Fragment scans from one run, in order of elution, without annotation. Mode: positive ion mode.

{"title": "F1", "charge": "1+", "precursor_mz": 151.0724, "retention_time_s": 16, "msms": [[68.9820, 8], [82.0136, 12], [84.0554, 25], [86.9925, 13], [98.0122, 7], [100.0241, 37], [105.0030, 14], [107.0175, 7], [110.0079, 12], [111.0199, 5], [118.0346, 12], [120.0253, 10], [128.0189, 88], [129.0200, 10], [129.0304, 19], [134.0597, 6], [146.0294, 16], [151.0723, 100]]}

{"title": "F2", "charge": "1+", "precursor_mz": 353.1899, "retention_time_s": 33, "msms": [[120.0805, 2], [139.0723, 100], [151.0723, 98], [152.0756, 3], [153.0880, 8], [163.0721, 5], [165.0878, 4], [171.0984, 18], [183.0985, 43], [195.0984, 6], [289.1373, 6], [321.1634, 3]]}

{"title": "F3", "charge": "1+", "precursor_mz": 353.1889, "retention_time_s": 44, "msms": [[86.0963, 2], [109.0283, 3], [120.0802, 4], [121.0281, 4], [127.0725, 4], [136.0757, 3], [139.0724, 100], [151.0723, 85], [152.0758, 2], [153.0878, 14], [155.0691, 3], [165.0882, 12], [171.0985, 13], [183.0985, 42], [195.0982, 12], [198.1114, 3], [227.1246, 3], [289.1376, 12]]}

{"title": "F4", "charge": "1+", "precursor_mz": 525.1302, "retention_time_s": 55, "msms": [[102.0914, 4], [146.0598, 22], [188.0702, 100], [189.0739, 5], [205.0973, 13]]}

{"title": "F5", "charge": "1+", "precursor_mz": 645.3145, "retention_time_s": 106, "msms": [[223.0629, 7], [241.0740, 46], [242.0772, 3], [257.0693, 5], [259.0847, 43], [269.0698, 3], [277.0951, 6], [345.1732, 3], [389.1623, 100], [390.1655, 13], [405.1618, 3], [407.1730, 53], [408.1759, 7], [425.1843, 16], [443.1942, 25], [444.2009, 3]]}

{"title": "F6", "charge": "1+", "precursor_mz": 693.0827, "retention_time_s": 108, "msms": [[207.0987, 2], [225.1086, 3], [247.0904, 11], [357.0370, 100], [358.0401, 18], [359.0338, 93], [360.0364, 7]]}

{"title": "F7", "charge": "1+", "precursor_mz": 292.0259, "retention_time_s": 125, "msms": [[81.0333, 6], [121.0281, 5], [201.0899, 5], [220.9891, 26], [223.0048, 43], [229.0854, 16], [235.0572, 5], [238.9996, 19], [244.0050, 21], [245.0797, 8], [250.9998, 21], [251.0885, 100], [257.0803, 55], [262.0157, 5], [269.0108, 8], [273.0730, 5], [274.0155, 5], [275.0906, 22]]}

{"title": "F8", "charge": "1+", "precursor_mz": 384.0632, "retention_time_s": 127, "msms": [[81.0334, 18], [139.0728, 23], [151.0724, 42], [208.9887, 19], [213.1132, 21], [223.0049, 90], [234.0216, 21], [241.0152, 48], [246.0204, 80], [262.0148, 21], [264.0311, 63], [274.0152, 46], [292.0258, 100], [302.0106, 53], [315.0409, 18], [320.0206, 94], [338.0309, 18], [343.0363, 45]]}

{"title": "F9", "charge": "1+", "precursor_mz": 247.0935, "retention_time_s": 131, "msms": [[62.9819, 2], [86.0962, 19], [87.0995, 11], [105.0697, 1], [132.1019, 1], [133.0644, 2], [135.0414, 7], [149.0596, 1], [161.0595, 3], [179.0701, 3], [200.0703, 47], [201.0738, 10], [202.0884, 2], [220.0967, 1], [228.0651, 35], [229.0666, 9], [230.0838, 1], [247.0941, 100]]}

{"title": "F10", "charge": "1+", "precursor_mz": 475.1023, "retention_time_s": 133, "msms": [[135.0438, 73], [146.9735, 14], [189.0906, 9], [204.9943, 6], [206.9737, 8], [220.9891, 13], [247.0937, 14], [251.0896, 8], [261.0204, 86], [262.0223, 7], [279.0309, 49], [297.0413, 100], [298.0450, 10], [320.0567, 8], [427.0826, 21], [429.0990, 14], [457.0930, 16], [475.1018, 11]]}

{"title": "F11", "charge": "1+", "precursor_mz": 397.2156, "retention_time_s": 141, "msms": [[135.0440, 5], [139.0724, 35], [141.0881, 19], [151.0724, 63], [153.0881, 68], [163.0734, 4], [165.0881, 90], [166.0921, 4], [171.0984, 5], [181.0830, 27], [183.0987, 63], [193.0830, 5], [195.0986, 100], [196.1023, 5], [215.1238, 5], [227.1246, 29], [333.1634, 32], [334.1657, 4]]}

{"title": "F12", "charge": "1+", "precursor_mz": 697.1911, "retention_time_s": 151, "msms": [[135.0437, 16], [146.9737, 9], [164.9839, 5], [204.9943, 5], [261.0202, 100], [262.0229, 6], [267.0161, 6], [279.0307, 25], [297.0412, 42], [320.0574, 4], [353.0676, 6], [411.0865, 4], [425.0661, 5], [455.0770, 11], [473.0876, 87], [474.0905, 12], [503.1347, 36], [504.1389, 6]]}

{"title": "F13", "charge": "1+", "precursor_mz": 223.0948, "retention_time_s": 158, "msms": [[133.0645, 8], [135.0437, 35], [145.0646, 3], [147.0914, 3], [149.0594, 100], [150.0627, 5], [161.0957, 4], [163.0723, 20], [165.0887, 3], [165.1019, 4], [171.0800, 4], [181.0854, 92], [182.0891, 5], [189.0896, 3], [193.0491, 6], [206.0793, 4], [207.0647, 47], [208.0688, 2]]}

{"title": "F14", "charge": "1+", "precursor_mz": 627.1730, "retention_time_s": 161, "msms": [[98.0964, 2], [235.0267, 8], [253.0378, 100], [254.0417, 6], [271.0484, 72], [272.0523, 4], [276.0536, 6], [294.0639, 2], [431.1004, 65], [432.1010, 7]]}

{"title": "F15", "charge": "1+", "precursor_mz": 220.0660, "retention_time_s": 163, "msms": [[120.0572, 3], [133.0645, 3], [144.0653, 3], [147.0550, 2], [149.0595, 3], [158.0961, 5], [159.0912, 13], [160.0753, 22], [161.0592, 3], [161.0788, 3], [174.0909, 13], [175.0742, 3], [177.1021, 8], [191.0698, 3], [201.0666, 3], [201.1027, 4], [202.0858, 100], [203.0883, 7]]}

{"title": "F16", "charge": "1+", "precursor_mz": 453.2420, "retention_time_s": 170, "msms": [[72.0807, 3], [151.0723, 54], [163.0722, 5], [165.0879, 68], [166.0923, 2], [195.0985, 100], [196.1019, 4], [197.1139, 4], [210.0544, 4], [220.0643, 2], [227.1245, 26], [239.1242, 3], [256.0597, 18], [271.1510, 3], [273.0860, 4]]}

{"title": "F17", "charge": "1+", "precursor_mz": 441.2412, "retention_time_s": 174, "msms": [[110.0710, 6], [139.0724, 7], [151.0723, 26], [153.0880, 90], [163.0724, 5], [164.0815, 34], [165.0879, 91], [177.0878, 7], [181.0829, 17], [183.0987, 72], [195.0985, 100], [196.1018, 5], [215.1245, 7], [225.1088, 5], [227.1245, 17], [345.1632, 34], [398.2063, 10], [409.2159, 7]]}

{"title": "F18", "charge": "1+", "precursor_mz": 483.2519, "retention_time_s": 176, "msms": [[151.0723, 32], [163.0722, 21], [165.0879, 70], [166.0923, 2], [177.0878, 4], [183.0990, 2], [195.0984, 100], [196.1019, 4], [207.0982, 6], [225.1088, 4], [227.1244, 10], [239.1245, 16], [241.1403, 2], [257.1350, 4], [271.1507, 6], [289.1609, 4], [421.2157, 2], [442.0710, 3]]}

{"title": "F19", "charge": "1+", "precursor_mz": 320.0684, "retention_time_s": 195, "msms": [[151.0385, 6], [158.9734, 8], [161.0956, 5], [163.0724, 7], [179.1062, 8], [188.0314, 4], [206.0418, 11], [238.0145, 8], [256.0260, 72], [257.0286, 5], [274.0366, 76], [275.0394, 5], [279.0418, 100], [280.0446, 8], [285.0746, 7], [297.0524, 19], [301.1158, 4], [320.0677, 9]]}

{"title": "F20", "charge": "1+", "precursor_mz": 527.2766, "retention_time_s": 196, "msms": [[151.0722, 44], [163.0722, 51], [165.0878, 76], [177.0878, 27], [184.0964, 8], [195.0984, 100], [196.1021, 3], [207.0983, 42], [209.1141, 4], [225.1088, 5], [227.1244, 11], [239.1244, 35], [269.1350, 15], [271.1508, 7], [283.1506, 4], [287.1450, 3], [289.1615, 3], [301.1606, 5]]}

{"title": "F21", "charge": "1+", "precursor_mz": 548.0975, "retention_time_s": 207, "msms": [[182.0596, 13], [197.0830, 6], [198.0907, 3], [315.1119, 8], [316.1193, 19], [333.1223, 8], [334.1299, 16], [368.0677, 22], [369.0702, 2], [386.1488, 2], [404.1588, 2], [486.0968, 34], [487.1002, 5], [504.1074, 100], [505.1105, 15]]}

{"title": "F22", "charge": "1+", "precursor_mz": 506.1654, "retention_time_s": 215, "msms": [[84.0806, 12], [139.0742, 10], [151.0724, 23], [167.0699, 7], [168.1015, 26], [183.1008, 19], [184.0964, 100], [255.0647, 8], [261.0752, 9], [267.1698, 81], [268.1730, 17], [273.0753, 35], [274.0788, 9], [295.1645, 73], [296.1677, 15], [313.1752, 9], [323.1593, 10], [341.1701, 6]]}

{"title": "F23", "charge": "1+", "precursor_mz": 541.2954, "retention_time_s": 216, "msms": [[151.0723, 46], [163.0723, 33], [165.0879, 85], [177.0879, 42], [195.0985, 100], [196.1019, 4], [197.1139, 4], [207.0984, 47], [209.1140, 4], [227.1245, 9], [239.1245, 31], [241.1405, 4], [269.1357, 3], [271.1507, 7], [283.1507, 26], [289.1614, 5], [301.1611, 8], [315.1769, 6]]}

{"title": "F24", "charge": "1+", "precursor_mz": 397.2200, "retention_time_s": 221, "msms": [[69.0698, 60], [70.0651, 56], [95.0489, 70], [95.0853, 50], [107.0853, 58], [109.1009, 77], [116.0704, 48], [123.0438, 54], [125.0594, 50], [127.0726, 59], [133.1010, 47], [145.1009, 48], [151.0726, 57], [198.1122, 59], [253.1184, 57], [343.1893, 85], [361.1996, 100], [379.1836, 52]]}

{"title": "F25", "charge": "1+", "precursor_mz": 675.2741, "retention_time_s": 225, "msms": [[341.1346, 100], [342.1378, 10], [357.1295, 16]]}

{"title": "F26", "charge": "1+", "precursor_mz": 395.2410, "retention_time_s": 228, "msms": [[81.0697, 46], [95.0853, 51], [107.0853, 57], [109.1010, 74], [119.0853, 56], [121.1009, 64], [123.0437, 68], [125.0594, 68], [133.1008, 51], [139.0386, 67], [145.1009, 70], [153.0543, 97], [187.1477, 68], [189.1633, 45], [197.0802, 56], [327.1944, 62], [359.2207, 75], [395.2374, 100]]}

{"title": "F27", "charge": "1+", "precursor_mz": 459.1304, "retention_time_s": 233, "msms": [[123.0801, 2], [213.0773, 7], [271.0833, 5], [280.0594, 4], [282.0751, 6], [309.1838, 2], [310.0701, 18], [312.0857, 3], [362.0883, 3], [363.1320, 2], [367.0924, 3], [391.1281, 4], [405.2414, 4], [423.1538, 100], [423.2412, 12], [424.1570, 15], [441.2616, 8], [459.1306, 48]]}

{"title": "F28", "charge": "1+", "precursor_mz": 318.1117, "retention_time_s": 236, "msms": [[81.0697, 3], [107.0853, 2], [148.0753, 3], [161.0956, 3], [179.1061, 2], [211.0633, 2], [229.0739, 3], [236.0576, 4], [254.0691, 14], [259.1308, 3], [272.0798, 100], [273.0834, 6], [277.0846, 3], [290.0903, 26], [295.0956, 10], [301.1422, 3]]}

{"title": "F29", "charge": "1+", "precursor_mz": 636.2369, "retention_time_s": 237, "msms": [[124.0390, 5], [138.0910, 3], [180.1014, 7], [278.0494, 18], [362.0702, 3], [400.0729, 2], [401.0806, 3], [415.1333, 2], [438.1369, 2], [439.1330, 19], [440.1365, 4], [442.0834, 9], [456.1493, 7], [457.1435, 83], [458.1459, 12], [471.1247, 2], [472.1303, 4], [636.2371, 100]]}

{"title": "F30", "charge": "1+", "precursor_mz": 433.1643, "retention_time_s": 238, "msms": [[123.0550, 2], [198.1122, 5], [206.0542, 2], [211.0636, 3], [229.0739, 5], [236.0578, 4], [254.0690, 14], [272.0799, 100], [273.0833, 7], [290.0904, 27], [291.0938, 2], [295.0959, 8], [392.0644, 2], [414.1886, 3], [415.1661, 4], [433.1646, 71]]}

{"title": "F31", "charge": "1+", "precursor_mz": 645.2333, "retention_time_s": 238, "msms": [[278.9815, 2], [334.9947, 3], [336.0029, 18], [345.0156, 7], [350.0545, 3], [374.0548, 5], [392.0652, 100], [393.0680, 9], [448.1277, 84], [449.1308, 10]]}

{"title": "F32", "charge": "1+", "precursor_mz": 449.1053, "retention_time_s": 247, "msms": [[146.0335, 35], [161.0571, 6], [162.0758, 4], [175.0362, 8], [187.0730, 5], [203.0675, 22], [204.0752, 100], [205.0789, 7], [268.0193, 13], [269.0269, 22], [303.0861, 3], [336.0013, 12], [345.0159, 5], [374.0558, 3], [392.0653, 45], [393.0683, 14], [431.1202, 3], [449.1006, 62]]}

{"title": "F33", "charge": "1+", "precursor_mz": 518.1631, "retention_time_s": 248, "msms": [[123.0801, 4], [139.0387, 4], [139.0727, 9], [151.0725, 9], [153.0887, 17], [165.0883, 5], [181.0856, 5], [183.0986, 19], [195.0987, 4], [198.1121, 100], [199.1153, 6], [215.1244, 8], [231.0644, 6], [281.1852, 9], [303.0500, 16], [303.0867, 9], [309.1805, 8], [405.1425, 6]]}

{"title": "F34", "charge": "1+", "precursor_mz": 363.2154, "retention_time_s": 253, "msms": [[95.0489, 50], [107.0853, 41], [109.1009, 39], [119.0853, 52], [121.1009, 79], [123.0437, 71], [133.1008, 42], [141.0544, 64], [145.1009, 90], [147.1164, 99], [187.1477, 100], [205.1582, 48], [243.1373, 41], [287.1632, 43], [309.1840, 39], [327.1943, 98], [345.2057, 93], [363.2195, 53]]}

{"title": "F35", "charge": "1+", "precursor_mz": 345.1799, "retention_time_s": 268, "msms": [[81.0697, 8], [95.0489, 9], [95.0853, 8], [107.0853, 8], [109.1009, 8], [120.0805, 100], [123.0438, 12], [145.1009, 17], [147.1165, 13], [159.1165, 10], [187.1477, 21], [201.1633, 11], [254.1533, 22], [299.1742, 58], [300.1558, 21], [309.1831, 8], [327.1950, 19], [345.1766, 100]]}

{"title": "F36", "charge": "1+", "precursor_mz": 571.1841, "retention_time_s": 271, "msms": [[307.0128, 61], [308.0159, 5], [310.0639, 11], [335.0077, 38], [338.0590, 5], [356.0694, 34], [363.0752, 16], [374.0797, 37], [375.0825, 7], [387.1472, 6], [391.0701, 100], [392.0750, 20], [409.0805, 8], [413.1266, 7], [431.1375, 47], [432.0950, 5], [432.1425, 6], [571.1840, 58]]}

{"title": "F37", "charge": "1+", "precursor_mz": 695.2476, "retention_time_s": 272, "msms": [[235.0407, 16], [253.0513, 7], [267.0307, 98], [268.0335, 8], [329.0822, 21], [343.0613, 5], [356.0694, 10], [357.0765, 22], [374.0802, 10], [375.0874, 97], [376.0907, 12], [393.0981, 100], [394.1011, 13], [416.1138, 17], [514.1267, 9], [515.1318, 7], [555.2014, 6], [695.2476, 67]]}

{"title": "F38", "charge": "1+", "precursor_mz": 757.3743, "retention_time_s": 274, "msms": [[163.0360, 3], [203.1037, 6], [343.1503, 22], [344.1535, 2], [401.1937, 4], [437.2144, 100], [438.2173, 15]]}

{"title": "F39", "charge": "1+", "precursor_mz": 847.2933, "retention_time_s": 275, "msms": [[171.1487, 22], [199.1436, 28], [217.0965, 15], [238.1543, 15], [256.1801, 12], [302.1490, 27], [312.1696, 64], [330.1802, 14], [358.0368, 14], [358.2113, 12], [376.0487, 19], [378.0495, 37], [415.0582, 25], [415.2323, 100], [416.2356, 22], [433.0684, 38], [434.1135, 55], [434.2034, 16]]}

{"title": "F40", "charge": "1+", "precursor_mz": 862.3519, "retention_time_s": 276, "msms": [[334.9949, 2], [336.0029, 15], [345.0155, 6], [350.0544, 2], [374.0548, 4], [390.0703, 3], [391.0584, 2], [392.0651, 100], [393.0680, 12], [419.0886, 2], [446.1318, 2], [448.1276, 100], [449.1307, 14], [622.1937, 2], [665.2396, 2]]}

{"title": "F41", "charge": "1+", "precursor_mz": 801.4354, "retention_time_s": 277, "msms": [[58.0653, 5], [134.0962, 4], [143.0810, 2], [247.1662, 28], [248.1698, 2], [304.1649, 2], [312.1699, 3], [385.2054, 3], [387.2131, 100], [388.2162, 15], [415.2331, 6], [417.2487, 4], [435.2136, 4], [437.2146, 37], [438.2177, 8], [439.2300, 46], [440.2331, 9]]}

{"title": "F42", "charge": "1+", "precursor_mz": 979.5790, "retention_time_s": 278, "msms": [[100.1118, 4], [212.1275, 4], [251.1359, 4], [252.1196, 4], [351.1877, 9], [362.2035, 4], [365.2032, 31], [366.2068, 3], [376.2194, 5], [416.2870, 6], [430.3026, 4], [439.2301, 6], [460.2767, 48], [461.2798, 6], [474.2924, 14], [478.2870, 17], [563.3393, 100], [564.3425, 16]]}

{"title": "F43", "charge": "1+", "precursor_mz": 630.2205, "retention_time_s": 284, "msms": [[263.0236, 2], [291.0183, 4], [335.0077, 20], [336.0064, 4], [347.0804, 15], [348.0858, 3], [377.0539, 9], [378.0508, 5], [391.0703, 34], [392.0706, 19], [432.1179, 2], [433.1171, 100], [434.1179, 16], [448.1278, 9]]}

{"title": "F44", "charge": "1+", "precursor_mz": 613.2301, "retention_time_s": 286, "msms": [[184.0729, 35], [272.0486, 14], [274.0641, 45], [276.0797, 44], [290.0588, 14], [294.0905, 34], [307.0127, 56], [335.0075, 31], [336.0038, 14], [352.1113, 15], [391.0700, 67], [392.0669, 83], [398.1159, 36], [416.1266, 100], [417.1304, 14], [448.1277, 52], [473.1842, 75], [613.2304, 46]]}

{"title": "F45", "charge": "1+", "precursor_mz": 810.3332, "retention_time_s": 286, "msms": [[274.0641, 22], [276.0798, 24], [294.0904, 24], [307.0127, 27], [335.0074, 16], [390.0701, 19], [391.0701, 46], [392.0681, 33], [398.1158, 27], [416.1266, 71], [417.1304, 12], [446.1324, 16], [448.1276, 20], [473.1843, 57], [553.1733, 11], [571.2152, 11], [613.2317, 100], [614.2345, 21]]}

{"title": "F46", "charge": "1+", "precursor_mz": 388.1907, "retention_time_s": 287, "msms": [[81.0697, 4], [93.0697, 4], [95.0853, 5], [107.0852, 5], [109.1010, 3], [121.1009, 3], [145.1007, 3], [149.1321, 5], [167.1062, 6], [178.0834, 63], [179.0868, 8], [219.1112, 4], [247.1671, 6], [327.1662, 10], [328.1691, 3], [345.1773, 100], [346.1804, 32], [388.1891, 30]]}

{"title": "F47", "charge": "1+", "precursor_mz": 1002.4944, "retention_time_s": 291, "msms": [[100.1118, 14], [184.1326, 4], [212.1275, 8], [224.1639, 37], [321.0882, 4], [338.0788, 6], [392.0649, 8], [418.1814, 4], [448.1255, 5], [452.3104, 6], [476.1950, 6], [535.2563, 14], [588.3347, 12], [608.2849, 72], [609.2875, 14], [617.2601, 7], [702.3254, 100], [703.3284, 22]]}

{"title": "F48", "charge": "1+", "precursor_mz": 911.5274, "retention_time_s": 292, "msms": [[100.1118, 6], [212.1276, 4], [251.1360, 6], [252.1193, 8], [365.2033, 71], [366.2064, 13], [376.2192, 12], [392.0651, 20], [393.0677, 9], [430.3026, 16], [448.1276, 21], [449.1306, 11], [474.2923, 100], [475.2953, 25], [492.3029, 29], [493.3060, 8], [577.3550, 89], [578.3583, 28]]}

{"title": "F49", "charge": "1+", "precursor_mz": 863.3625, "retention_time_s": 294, "msms": [[332.0807, 3], [336.0030, 14], [345.0156, 5], [350.0545, 3], [374.0551, 4], [392.0652, 100], [393.0679, 11], [394.0433, 5], [425.1266, 5], [448.1280, 93], [449.1316, 12], [469.1531, 11], [534.1893, 3], [561.2109, 4], [576.2264, 9], [604.2214, 13], [622.2313, 14], [666.2578, 11]]}

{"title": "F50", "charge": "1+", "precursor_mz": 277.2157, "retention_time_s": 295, "msms": [[67.0542, 12], [79.0540, 10], [81.0697, 20], [93.0696, 20], [95.0853, 21], [105.0696, 10], [107.0852, 17], [109.1009, 15], [111.0437, 100], [121.0645, 12], [121.1008, 20], [133.1008, 9], [135.1165, 22], [147.1164, 20], [149.1321, 18], [231.0646, 10], [259.0603, 9], [277.2182, 55]]}

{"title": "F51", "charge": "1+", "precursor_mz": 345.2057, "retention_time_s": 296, "msms": [[81.0697, 25], [95.0489, 53], [95.0853, 24], [97.0646, 24], [105.0696, 31], [107.0853, 31], [119.0853, 25], [121.1009, 35], [123.0437, 77], [141.0543, 57], [145.1008, 80], [147.1164, 100], [159.1164, 49], [187.1477, 58], [205.1581, 24], [287.1634, 40], [309.1837, 45], [327.1945, 95]]}

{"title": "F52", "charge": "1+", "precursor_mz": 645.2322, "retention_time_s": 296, "msms": [[278.9814, 2], [334.9946, 3], [336.0030, 17], [345.0157, 7], [350.0549, 3], [374.0550, 5], [392.0653, 100], [393.0680, 10], [448.1278, 92], [449.1307, 11]]}

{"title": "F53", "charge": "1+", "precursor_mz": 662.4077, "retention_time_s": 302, "msms": [[151.1112, 1], [168.0994, 1], [211.1048, 1], [243.1095, 1], [307.1622, 1], [319.1980, 3], [338.2039, 10], [339.2066, 1], [365.2031, 1], [378.2357, 1], [451.2880, 2], [548.3403, 17], [549.3435, 3], [558.3256, 2], [576.3338, 2], [617.3593, 1], [618.3629, 1], [662.4071, 100]]}

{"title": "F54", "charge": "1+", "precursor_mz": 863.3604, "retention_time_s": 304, "msms": [[332.0804, 4], [336.0030, 13], [345.0155, 6], [374.0550, 4], [392.0652, 100], [393.0681, 13], [394.0435, 5], [425.1266, 6], [448.1280, 100], [449.1317, 15], [469.1530, 12], [534.1904, 4], [576.2263, 10], [604.2215, 14], [622.2310, 16], [623.2355, 4], [666.2579, 16], [667.2611, 4]]}

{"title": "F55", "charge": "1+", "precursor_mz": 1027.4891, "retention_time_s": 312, "msms": [[336.0027, 12], [345.0152, 4], [374.0544, 4], [392.0648, 98], [393.0677, 8], [448.1273, 100], [449.1302, 10], [590.2244, 4], [633.2791, 6], [634.2850, 4], [830.3837, 8], [831.3889, 3], [1027.4886, 5]]}

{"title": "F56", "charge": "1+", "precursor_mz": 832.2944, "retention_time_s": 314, "msms": [[70.0650, 17], [97.0884, 21], [125.0832, 11], [244.0650, 19], [294.0052, 17], [301.0623, 12], [307.0642, 17], [323.0592, 100], [324.0629, 15], [345.0518, 24], [367.0489, 27], [410.0539, 11], [419.1743, 12], [437.1144, 20], [479.1123, 47], [507.1436, 15], [535.1386, 43], [635.1902, 25]]}

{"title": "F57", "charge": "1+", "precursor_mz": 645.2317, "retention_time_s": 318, "msms": [[334.9948, 3], [336.0029, 17], [345.0156, 7], [350.0549, 3], [374.0548, 5], [392.0652, 100], [393.0679, 10], [419.0891, 2], [448.1277, 91], [449.1307, 11]]}

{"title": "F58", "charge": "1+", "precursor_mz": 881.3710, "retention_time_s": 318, "msms": [[314.1866, 7], [326.0548, 7], [336.0029, 14], [392.0651, 100], [393.0679, 11], [448.1276, 79], [449.1306, 11], [535.1871, 10], [549.2075, 10], [563.2178, 6], [577.2336, 9], [578.2405, 10], [593.1921, 11], [607.2084, 6], [622.2308, 84], [623.2339, 18], [640.2417, 8], [684.2669, 17]]}

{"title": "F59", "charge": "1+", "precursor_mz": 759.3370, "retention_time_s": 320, "msms": [[259.0996, 15], [277.1102, 43], [278.1138, 4], [287.1632, 4], [295.1206, 13], [300.1260, 7], [353.1415, 6], [371.1519, 3], [381.1359, 5], [399.1461, 30], [400.1500, 4], [417.1570, 100], [418.1604, 12], [435.1674, 6], [440.1729, 22], [441.1758, 3], [448.1268, 3], [759.3372, 54]]}

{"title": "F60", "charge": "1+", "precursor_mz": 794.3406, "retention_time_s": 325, "msms": [[187.1477, 7], [307.0129, 50], [308.0155, 5], [316.6692, 8], [335.0076, 30], [336.0067, 5], [363.0750, 14], [391.0701, 92], [392.0713, 34], [409.0812, 9], [432.0963, 17], [448.1275, 16], [457.1903, 6], [561.2150, 9], [579.2260, 17], [597.2367, 100], [598.0540, 19], [598.2397, 21]]}

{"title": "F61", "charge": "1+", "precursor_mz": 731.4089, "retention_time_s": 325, "msms": [[163.0361, 15], [229.1557, 18], [245.1505, 27], [246.1535, 2], [369.2024, 64], [370.2056, 9], [385.1973, 100], [386.2007, 13], [419.1745, 19], [420.1781, 3]]}

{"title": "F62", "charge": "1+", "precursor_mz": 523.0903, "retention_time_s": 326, "msms": [[345.0040, 5], [346.0117, 4], [362.0070, 14], [363.0140, 5], [397.0239, 4], [402.0379, 2], [411.0133, 8], [424.0100, 3], [425.0164, 2], [428.0177, 4], [439.0341, 2], [452.0425, 2], [466.0202, 5], [467.0282, 58], [468.0308, 6], [494.0511, 2], [505.1052, 6], [523.0909, 100]]}

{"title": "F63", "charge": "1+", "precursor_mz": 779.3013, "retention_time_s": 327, "msms": [[334.9943, 3], [336.0028, 15], [345.0154, 7], [350.0546, 3], [374.0548, 5], [391.0572, 5], [392.0649, 100], [393.0677, 12], [419.0886, 2], [448.1274, 91], [449.1303, 13], [489.1544, 4]]}

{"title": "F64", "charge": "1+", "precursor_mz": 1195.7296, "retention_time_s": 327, "msms": [[588.3709, 3], [602.3499, 68], [603.3530, 9], [616.3641, 100], [617.3672, 14]]}

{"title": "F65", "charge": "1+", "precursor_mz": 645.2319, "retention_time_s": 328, "msms": [[278.9814, 2], [334.9948, 2], [336.0029, 17], [345.0154, 7], [350.0547, 3], [374.0547, 5], [392.0652, 100], [393.0680, 9], [448.1277, 99], [449.1306, 12], [616.3658, 2]]}

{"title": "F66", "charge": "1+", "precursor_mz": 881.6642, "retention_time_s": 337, "msms": [[277.1066, 8], [288.2890, 100], [289.2923, 10], [319.1532, 3], [355.1533, 3], [392.0655, 7], [419.1747, 5], [441.2259, 13], [442.2296, 2], [448.1282, 5], [594.3846, 7], [622.2308, 3], [642.1525, 3]]}

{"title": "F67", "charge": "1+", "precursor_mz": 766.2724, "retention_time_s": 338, "msms": [[334.9947, 2], [336.0031, 16], [345.0157, 6], [350.0551, 3], [374.0549, 4], [391.0645, 2], [392.0653, 100], [393.0680, 11], [448.1278, 90], [449.1307, 12], [496.1785, 3], [524.1724, 3], [525.1793, 8], [569.1686, 12], [570.1722, 2]]}

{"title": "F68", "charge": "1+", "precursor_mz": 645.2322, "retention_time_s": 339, "msms": [[278.9819, 2], [334.9949, 2], [336.0031, 17], [345.0156, 6], [350.0547, 3], [374.0552, 4], [392.0652, 94], [393.0680, 9], [419.0891, 2], [448.1277, 100], [449.1306, 11]]}

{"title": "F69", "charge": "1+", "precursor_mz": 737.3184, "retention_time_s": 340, "msms": [[363.1117, 2], [419.1744, 100], [420.1766, 13], [540.2162, 20], [541.2199, 4]]}

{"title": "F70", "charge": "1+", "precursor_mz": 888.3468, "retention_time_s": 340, "msms": [[219.1010, 2], [334.9947, 2], [336.0029, 14], [345.0154, 6], [350.0548, 2], [374.0548, 4], [390.0697, 2], [391.0597, 2], [392.0651, 100], [393.0679, 10], [423.2151, 4], [448.1275, 100], [449.1305, 13], [456.1087, 5], [489.1544, 3], [525.1797, 2], [527.1218, 5], [569.1681, 3]]}

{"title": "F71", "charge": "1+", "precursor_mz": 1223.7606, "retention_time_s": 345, "msms": [[360.2242, 3], [588.3713, 2], [616.3649, 100], [617.3679, 13], [630.3799, 55], [631.3832, 7]]}

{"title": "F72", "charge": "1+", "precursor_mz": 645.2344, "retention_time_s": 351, "msms": [[334.9943, 2], [336.0031, 16], [345.0157, 7], [350.0547, 3], [374.0547, 4], [392.0653, 95], [393.0681, 8], [448.1277, 100], [449.1306, 11]]}

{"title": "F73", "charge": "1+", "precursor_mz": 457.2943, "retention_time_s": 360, "msms": [[69.0698, 70], [71.0854, 46], [81.0698, 80], [83.0853, 48], [93.0697, 46], [95.0854, 77], [107.0853, 72], [109.1010, 67], [119.0854, 45], [121.1009, 60], [123.1166, 39], [135.1165, 43], [137.1323, 69], [189.0906, 40], [241.1220, 38], [421.2726, 49], [439.2843, 80], [457.2971, 100]]}

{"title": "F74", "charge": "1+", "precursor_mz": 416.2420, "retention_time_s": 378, "msms": [[58.0653, 39], [74.0599, 46], [102.0547, 71], [119.0853, 29], [120.0652, 100], [157.1007, 31], [159.1164, 94], [161.1322, 31], [173.1320, 37], [188.0550, 39], [199.1475, 37], [200.0913, 64], [271.2050, 46], [297.1839, 44], [370.2359, 30], [398.2290, 63], [398.2690, 30], [416.2396, 56]]}

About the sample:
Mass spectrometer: Q Exactive
Study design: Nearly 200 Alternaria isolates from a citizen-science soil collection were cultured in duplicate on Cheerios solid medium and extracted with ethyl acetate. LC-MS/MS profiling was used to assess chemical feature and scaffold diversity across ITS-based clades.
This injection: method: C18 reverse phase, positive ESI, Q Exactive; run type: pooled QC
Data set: Chemical and Genetic Fungal Diversity
Tags: LCMS, ALTERNARIA
MassIVE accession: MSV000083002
